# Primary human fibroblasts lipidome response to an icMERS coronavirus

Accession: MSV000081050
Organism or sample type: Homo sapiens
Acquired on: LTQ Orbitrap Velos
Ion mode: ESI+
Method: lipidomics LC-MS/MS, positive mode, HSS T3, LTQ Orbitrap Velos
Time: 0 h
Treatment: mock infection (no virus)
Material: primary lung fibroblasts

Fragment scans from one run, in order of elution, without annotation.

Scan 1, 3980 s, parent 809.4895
mz,intensity
146.9817,23
184.0733,78
185.0768,4
603.5335,4
625.5141,8
626.5837,100
750.5779,43

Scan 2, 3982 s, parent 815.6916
mz,intensity
184.0222,100
184.9951,14
185.9946,4
797.8506,21

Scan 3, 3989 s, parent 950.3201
mz,intensity
149.0448,16
184.0733,9
207.0322,15
209.0116,8
221.0844,35
223.0637,64
225.0430,73
239.0950,14
251.0949,100
281.0510,20
299.0617,17
355.0700,8

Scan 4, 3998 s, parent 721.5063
mz,intensity
184.0304,100
185.0708,8
661.7222,5
663.8129,6
702.7903,13
703.9185,26
704.8984,8

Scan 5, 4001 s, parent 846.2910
mz,intensity
147.0656,8
149.0448,47
167.0555,8
207.0324,14
209.0115,5
221.0844,100
225.0430,71
239.0950,40
281.0511,36
295.1030,26
299.0618,33
355.0699,12
369.1219,9

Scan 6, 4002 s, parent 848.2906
mz,intensity
147.0655,10
149.0447,56
167.0555,9
184.0732,22
207.0324,15
221.0842,100
222.0847,26
223.0808,22
225.0429,68
226.0431,18
227.0392,16
239.0948,39
240.0955,9
241.0913,9
281.0510,29
282.0511,11
283.0483,10
295.1027,19
296.1030,8
299.0617,25
300.0613,10
301.0583,10

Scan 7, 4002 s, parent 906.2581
mz,intensity
147.0657,8
149.0449,47
167.0556,6
207.0323,8
221.0844,66
225.0431,41
239.0950,26
266.9990,10
281.0511,46
285.0096,29
295.1028,5
299.0618,41
341.0177,70
344.9765,8
355.0702,100
359.0286,68
400.9846,18
415.0370,21
418.9950,7
429.0885,33
475.0016,5

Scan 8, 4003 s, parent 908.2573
mz,intensity
149.0449,76
221.0843,91
222.0853,24
225.0430,59
239.0950,43
281.0514,56
282.0518,19
285.0095,32
299.0618,52
341.0172,75
342.0186,38
343.0159,38
355.0700,100
356.0707,54
357.0680,61
359.0288,73
360.0289,34
361.0258,39
400.9852,19
415.0359,18
429.0891,28
431.0867,26

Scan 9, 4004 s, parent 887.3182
mz,intensity
184.1508,7
478.4587,10
504.2933,14
602.3804,8
603.4858,9
604.5385,10
606.7622,7
686.6588,7
703.5481,20
704.9901,8
711.9864,7
742.9692,7
745.9383,7
762.8067,7
826.4305,25
827.1170,15
827.7346,100
828.6999,67
829.7501,7
856.1588,9
868.8929,75
869.7677,59

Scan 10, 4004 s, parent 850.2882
mz,intensity
149.0449,30
151.0415,8
184.0735,100
207.0327,7
221.0844,47
222.0850,21
223.0810,26
225.0432,34
226.0434,13
227.0394,20
239.0952,19
240.0955,9
241.0914,9
281.0512,13
283.0482,15
295.1030,7
297.1007,7
299.0619,12
300.0616,7
301.0593,11
666.6166,16
667.6198,7

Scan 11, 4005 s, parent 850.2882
mz,intensity
184.0071,19
207.0179,16
208.9770,15
221.0515,78
222.0581,43
223.0351,64
224.0769,14
225.0251,22
283.0753,22
295.1112,56
296.1070,51
297.0983,79
298.1798,28
299.0965,22
369.1472,53
370.1655,52
371.1537,100
372.1485,42
373.1271,29
790.7416,64
791.7379,36
833.2228,70

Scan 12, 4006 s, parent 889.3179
mz,intensity
478.4470,5
599.9244,4
607.0662,4
705.7255,18
706.7475,12
721.0308,6
747.8475,5
829.7134,100
830.8175,60
831.7939,6
870.9082,35
871.8745,29

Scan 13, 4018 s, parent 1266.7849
mz,intensity
630.6286,48
655.6355,58
664.4799,51
744.1065,36
826.2171,45
956.0704,37
970.6392,41
1023.4381,35
1109.1383,46
1140.1385,40
1159.4600,41
1179.4644,48
1181.8202,39
1194.1456,67
1203.6503,35
1204.5631,83
1205.3102,100
1221.3110,36
1231.7729,47
1248.2455,65
1249.4958,66
1250.7875,37

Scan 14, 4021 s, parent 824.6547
mz,intensity
184.0294,100
641.7495,6
683.8193,7
764.7665,11
765.7195,98

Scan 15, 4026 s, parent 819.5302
mz,intensity
183.9925,4
322.0147,17
445.5197,54
463.5146,100
634.7744,9
678.8956,4
759.6622,5
760.6556,13
801.0330,8
801.9591,14
802.6994,15

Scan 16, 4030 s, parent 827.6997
mz,intensity
184.0224,100
768.0436,5
768.7650,4
809.8550,34

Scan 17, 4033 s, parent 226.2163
mz,intensity
72.0731,43
86.0395,86
95.0635,5
100.1014,28
111.1005,6
123.1427,11
136.1639,7
141.1001,33
154.1663,6
156.2025,7
164.1486,5
166.1035,100
167.1589,30
169.1806,7
180.2063,11
184.1385,12
185.0864,4
191.1660,7
194.1663,4
208.1412,91
209.1901,26

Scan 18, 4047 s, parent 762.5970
mz,intensity
183.9799,100
184.9770,5
577.5895,6
621.7872,11
744.8260,7

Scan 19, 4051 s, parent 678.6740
mz,intensity
111.1174,18
123.1174,24
184.0732,100
238.9828,17
250.7821,16
264.2674,49
291.2351,24
323.3312,21
331.3540,15
380.3539,28
459.7250,21
660.7056,96

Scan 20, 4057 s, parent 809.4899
mz,intensity
340.0746,15
435.5056,100
749.7146,6
750.7347,18
792.4303,17

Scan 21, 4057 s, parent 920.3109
mz,intensity
147.0657,9
149.0450,50
167.0555,9
184.0735,7
207.0326,14
209.0117,6
221.0846,100
225.0432,75
239.0952,39
281.0514,39
285.0098,4
295.1033,23
299.0620,35
355.0704,13
369.1220,7

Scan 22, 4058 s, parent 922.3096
mz,intensity
147.0656,9
149.0449,58
151.0416,7
167.0554,11
207.0324,13
221.0844,100
222.0848,24
223.0809,17
225.0430,77
226.0435,17
227.0393,17
239.0951,42
240.0960,9
241.0913,7
281.0512,32
282.0515,11
283.0488,9
295.1031,20
299.0619,31
300.0622,11
301.0590,10
355.0699,8

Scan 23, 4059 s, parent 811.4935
mz,intensity
146.9816,70
184.0733,100
605.5494,20
606.5536,10
626.5861,7
627.5934,35
628.5325,13
628.5930,11
751.5898,11
752.6085,4

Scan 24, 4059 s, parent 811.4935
mz,intensity
184.0215,11
417.4999,4
435.5229,7
436.5020,9
437.4755,5
627.6265,11
628.6221,6
750.7689,5
751.6492,100
752.6511,51

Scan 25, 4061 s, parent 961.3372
mz,intensity
875.8065,10
876.6902,9
898.2594,4
901.8005,9
902.7406,9
925.8917,17
926.9518,17
943.7435,100
944.9255,58

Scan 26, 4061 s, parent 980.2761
mz,intensity
147.0655,13
149.0448,81
167.0557,13
207.0324,11
221.0843,100
225.0430,68
239.0948,41
266.9988,10
281.0511,98
285.0096,33
295.1033,7
299.0617,90
324.9871,6
326.9657,11
341.0175,89
344.9761,20
355.0699,99
359.0283,87
400.9842,20
415.0367,51
429.0887,25
475.0059,9

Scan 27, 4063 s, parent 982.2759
mz,intensity
147.0657,17
149.0447,100
221.0845,79
222.0850,16
225.0430,67
239.0952,36
281.0508,90
282.0515,28
283.0481,25
285.0095,28
299.0614,76
300.0627,26
341.0178,67
342.0173,28
343.0157,16
355.0698,75
356.0707,35
357.0672,22
359.0278,67
360.0279,28
361.0284,20
415.0381,32

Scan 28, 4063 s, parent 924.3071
mz,intensity
147.0656,12
149.0448,70
150.0438,12
151.0417,15
184.0734,18
207.0318,14
221.0843,100
222.0849,40
223.0814,43
225.0430,78
226.0430,27
227.0392,35
239.0949,38
240.0956,16
241.0916,19
281.0511,25
282.0518,17
283.0481,22
297.1023,11
299.0623,27
300.0621,16
301.0593,23

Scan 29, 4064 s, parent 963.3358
mz,intensity
505.5724,5
524.8767,14
581.0602,6
655.7487,11
681.8585,7
775.7330,7
823.8705,7
869.3164,6
877.9715,16
889.1169,9
900.9962,6
903.0310,11
903.8737,27
904.7766,12
905.8898,9
919.1503,5
928.1168,13
929.0129,5
932.3051,5
945.0677,23
945.9929,100
946.9791,26

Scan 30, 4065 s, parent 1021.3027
mz,intensity
184.0740,10
238.8815,6
240.2688,6
254.1046,5
263.0172,5
268.2996,22
269.3022,7
269.8480,5
296.3310,23
297.3360,10
323.9935,5
330.9601,35
365.3776,5
390.0357,9
439.2293,5
496.5450,88
497.5478,93
507.5628,5
524.5754,99
525.5788,100
717.4205,5
791.3568,5

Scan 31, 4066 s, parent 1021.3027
mz,intensity
390.1410,5
496.6631,83
524.6447,86
525.6707,100
960.8205,4
961.7704,9
962.8096,7
1003.2697,8
1004.1310,10

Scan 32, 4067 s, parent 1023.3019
mz,intensity
497.6974,40
498.6594,43
499.6608,12
524.5867,27
525.6882,61
526.6834,54
527.7507,21
697.6237,14
769.8139,13
810.4943,15
838.7682,16
924.6624,16
938.8057,18
962.1281,26
963.6514,100
964.8710,37
966.2900,15
979.6847,16
987.3467,23
991.7947,12
1005.2119,47
1006.2280,49

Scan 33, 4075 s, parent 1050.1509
mz,intensity
524.5768,51
525.5801,100
526.5832,53
527.5867,5

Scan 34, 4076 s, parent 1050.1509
mz,intensity
524.8617,59
525.7479,100
526.6747,44

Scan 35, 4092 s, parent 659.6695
mz,intensity
239.2143,7
253.2881,8
267.2825,8
277.2307,8
281.2122,11
309.2867,11
323.3076,12
337.3263,11
351.3276,12
365.3575,12
379.3773,11
393.4214,14
407.4539,12
449.4798,10
533.6928,7
575.7347,8
589.7369,9
603.7090,11
613.8525,7
623.8215,10
641.7916,100
642.6956,7

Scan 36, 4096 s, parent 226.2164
mz,intensity
86.1129,84
100.0553,28
123.0396,13
138.1177,5
140.1612,7
141.1159,16
151.0958,4
153.0507,6
154.0547,9
155.1520,7
166.0325,100
167.1745,17
169.1364,8
180.1523,11
184.1048,12
185.0019,7
190.1215,7
192.1774,12
193.1888,5
194.1674,13
208.1505,75
209.1851,16

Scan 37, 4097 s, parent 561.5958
mz,intensity
123.1243,10
137.1250,11
151.1698,9
165.1361,12
179.2293,4
193.2113,8
207.2365,9
253.2999,4
281.3141,9
295.3639,7
309.3711,13
323.3816,10
351.4250,13
421.4948,13
477.7169,14
491.6590,14
501.3294,4
505.6850,18
543.7026,100
544.6619,7

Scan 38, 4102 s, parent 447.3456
mz,intensity
85.0748,22
99.0263,16
141.0366,75
148.9456,5
289.0908,100
307.1901,32

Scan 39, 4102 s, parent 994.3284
mz,intensity
147.0654,9
149.0448,56
150.0435,5
167.0555,10
207.0324,15
209.0114,6
221.0843,100
222.0851,24
225.0429,84
226.0432,18
239.0949,39
240.0954,9
281.0510,36
282.0512,14
295.1031,15
296.1032,7
299.0616,31
300.0618,12
355.0703,8
356.0690,4

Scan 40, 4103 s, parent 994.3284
mz,intensity
132.8270,5
147.0648,6
149.0448,52
167.0552,7
170.9332,4
184.0732,31
207.0320,16
209.0101,9
221.0844,100
225.0428,72
239.0952,42
281.0505,35
295.1018,17
299.0618,28
330.9669,5
355.0671,15
369.1253,6
412.9320,4
413.1002,5
538.7406,5
763.2668,5
960.6528,4

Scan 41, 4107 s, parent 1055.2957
mz,intensity
149.0448,100
167.0555,17
207.0324,18
221.0843,91
225.0431,64
239.0951,34
281.0509,78
282.0513,21
283.0481,20
285.0091,43
299.0616,77
300.0619,24
341.0175,42
342.0173,21
343.0167,20
355.0703,96
356.0703,41
357.0680,35
359.0289,55
361.0243,21
415.0370,30
417.0359,20

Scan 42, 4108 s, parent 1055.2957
mz,intensity
149.0449,74
167.0558,12
221.0843,88
222.0849,21
225.0430,61
239.0951,40
281.0513,67
282.0515,25
285.0098,41
286.0102,12
299.0618,67
300.0618,22
341.0176,50
342.0181,25
344.9774,20
355.0702,100
356.0705,47
359.0282,54
360.0294,22
400.9836,15
415.0366,26
416.0374,18

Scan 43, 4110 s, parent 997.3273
mz,intensity
149.0450,60
150.0445,11
207.0324,17
221.0844,100
222.0850,33
223.0815,21
225.0431,74
226.0427,23
227.0403,15
231.0619,7
239.0948,36
240.0949,10
281.0507,21
282.0529,20
283.0482,14
295.1066,8
299.0632,26
300.0630,18
301.0576,10
441.2120,7
480.8123,8
810.8154,7

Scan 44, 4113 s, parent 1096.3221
mz,intensity
311.1044,18
459.3554,10
487.5129,18
491.3870,13
492.4498,13
493.5599,18
521.5046,30
805.8656,11
927.9825,11
952.1358,15
1005.9998,13
1009.0658,14
1012.2886,18
1021.1238,14
1023.3329,13
1024.0188,12
1036.2086,10
1037.1434,20
1051.2814,17
1060.9479,12
1079.2242,100
1080.0293,38

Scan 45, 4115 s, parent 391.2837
mz,intensity
71.0448,12
113.0526,31
148.9731,99
166.9975,19
261.0011,17
279.1220,100
373.3232,6

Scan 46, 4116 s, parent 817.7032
mz,intensity
183.9829,100
184.9818,23
185.9614,6
799.8035,23

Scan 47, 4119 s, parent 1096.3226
mz,intensity
490.4971,19
519.3913,11
535.6251,16
599.9438,13
649.6257,12
770.7138,13
805.7153,14
812.6440,12
915.1414,15
922.9679,11
984.0289,16
1009.1063,20
1020.2899,17
1034.2167,27
1036.0515,34
1036.9685,26
1037.8584,34
1044.8752,14
1050.5991,19
1078.2522,100
1079.1344,68
1089.9390,13

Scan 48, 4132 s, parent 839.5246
mz,intensity
445.5466,6
463.5553,9
655.8389,4
778.9427,10
779.7964,100
780.7676,44

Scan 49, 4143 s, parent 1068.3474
mz,intensity
147.0655,9
149.0448,50
167.0554,10
207.0324,15
209.0117,7
221.0843,100
225.0429,85
239.0949,38
281.0510,41
285.0093,6
295.1027,15
299.0616,37
355.0698,13
369.1213,5

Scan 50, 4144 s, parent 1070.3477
mz,intensity
147.0654,11
149.0447,70
150.0437,6
151.0414,6
167.0553,11
207.0321,17
209.0116,8
221.0842,92
222.0847,19
223.0809,10
225.0428,100
226.0431,18
227.0385,13
239.0947,39
240.0955,8
281.0508,39
282.0514,10
283.0490,9
285.0096,9
299.0615,35
300.0620,11
301.0593,8

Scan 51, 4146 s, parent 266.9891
mz,intensity
109.1505,7
121.0790,7
123.1365,13
149.1972,4
151.1220,6
169.1399,20
181.0889,7
189.2035,4
191.1992,6
207.0613,22
208.2156,11
210.1833,4
211.1769,14
221.2039,18
231.2654,19
235.2750,4
248.2491,13
249.2303,100
250.1440,8

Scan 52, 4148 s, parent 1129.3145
mz,intensity
149.0447,91
221.0843,100
222.0849,19
225.0429,81
239.0949,39
266.9993,20
281.0509,87
282.0517,18
283.0485,18
285.0095,47
299.0615,67
300.0620,21
301.0593,18
341.0170,58
342.0174,23
355.0698,87
356.0702,25
357.0670,28
359.0284,65
360.0280,24
361.0261,21
415.0365,25

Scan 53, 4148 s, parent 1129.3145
mz,intensity
149.0447,80
207.0319,15
221.0841,100
222.0846,16
225.0427,72
239.0949,40
266.9991,18
281.0509,77
282.0509,24
285.0094,49
299.0615,65
300.0616,20
341.0172,68
342.0186,24
344.9759,18
355.0700,88
356.0700,40
359.0282,68
360.0281,26
400.9844,20
415.0362,25
416.0371,16

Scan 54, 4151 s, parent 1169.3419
mz,intensity
462.4925,10
518.4759,12
532.5380,70
534.4122,9
546.4685,17
565.5347,13
568.5743,17
596.5228,10
644.6027,14
835.9335,10
889.9247,13
899.9102,15
940.3387,11
952.5593,11
976.0182,15
982.1069,11
1008.2439,22
1079.9590,17
1083.1637,16
1092.8605,11
1110.1924,25
1152.1727,100

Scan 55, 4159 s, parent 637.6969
mz,intensity
130.9769,2
259.2056,14
263.0576,2
300.3268,6
301.3299,4
321.3286,2
353.3984,2
361.9577,2
454.3106,3
455.3075,2
456.3858,2
538.4158,2
567.6293,3
578.3004,7
579.2979,2
619.7083,3
637.7038,100

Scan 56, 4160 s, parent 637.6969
mz,intensity
259.2384,37
300.3288,38
315.3071,7
433.2357,7
469.4828,7
543.4531,9
549.8111,13
567.8775,8
577.7834,19
578.4745,27
579.5042,23
581.3910,21
591.7513,22
595.6557,8
602.8740,10
605.7739,11
608.9744,9
609.8499,9
619.6541,91
620.7968,100
621.8506,6
629.2989,11

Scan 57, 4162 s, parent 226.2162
mz,intensity
72.1001,42
86.1222,100
100.1225,64
138.1294,11
140.1376,21
141.1436,23
149.0682,7
154.1903,14
155.1329,29
156.1866,6
166.1766,96
167.1461,27
168.1595,14
169.1737,22
170.2140,10
180.2015,13
184.1176,9
185.1151,8
193.2434,8
194.1443,9
208.1814,83
209.1535,20

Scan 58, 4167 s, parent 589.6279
mz,intensity
151.1345,14
165.1894,6
179.1228,6
193.1257,9
235.2207,5
295.3336,5
351.4092,5
365.4230,7
435.4542,9
463.6698,12
477.6824,10
505.6942,13
519.6945,7
531.5151,5
533.7176,6
543.7001,7
571.7145,100
572.6277,5

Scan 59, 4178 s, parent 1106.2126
mz,intensity
296.3315,6
552.6090,62
553.6117,100
554.6146,44
555.6163,5

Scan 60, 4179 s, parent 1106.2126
mz,intensity
553.0587,97
553.7082,100
554.4218,38

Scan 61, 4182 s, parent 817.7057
mz,intensity
184.0315,100
185.0260,28
186.0275,9
799.8110,27

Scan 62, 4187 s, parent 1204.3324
mz,intensity
266.9846,14
281.0665,53
282.1095,12
298.9169,10
325.0274,13
341.0691,32
343.0094,10
355.1073,66
356.1520,19
357.1434,18
359.0323,13
415.1401,12
429.0755,100
430.1348,43
431.1159,34
503.1098,46
504.1491,27
505.1586,31
651.8268,19
652.8204,21
1186.2590,18
1187.3468,19

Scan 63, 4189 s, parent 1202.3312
mz,intensity
281.0838,26
298.9413,8
325.0182,10
340.9687,25
355.0333,61
359.0311,4
414.9896,8
429.0916,100
503.1401,43
552.7512,10
650.7461,78
1169.2886,4
1185.3881,9
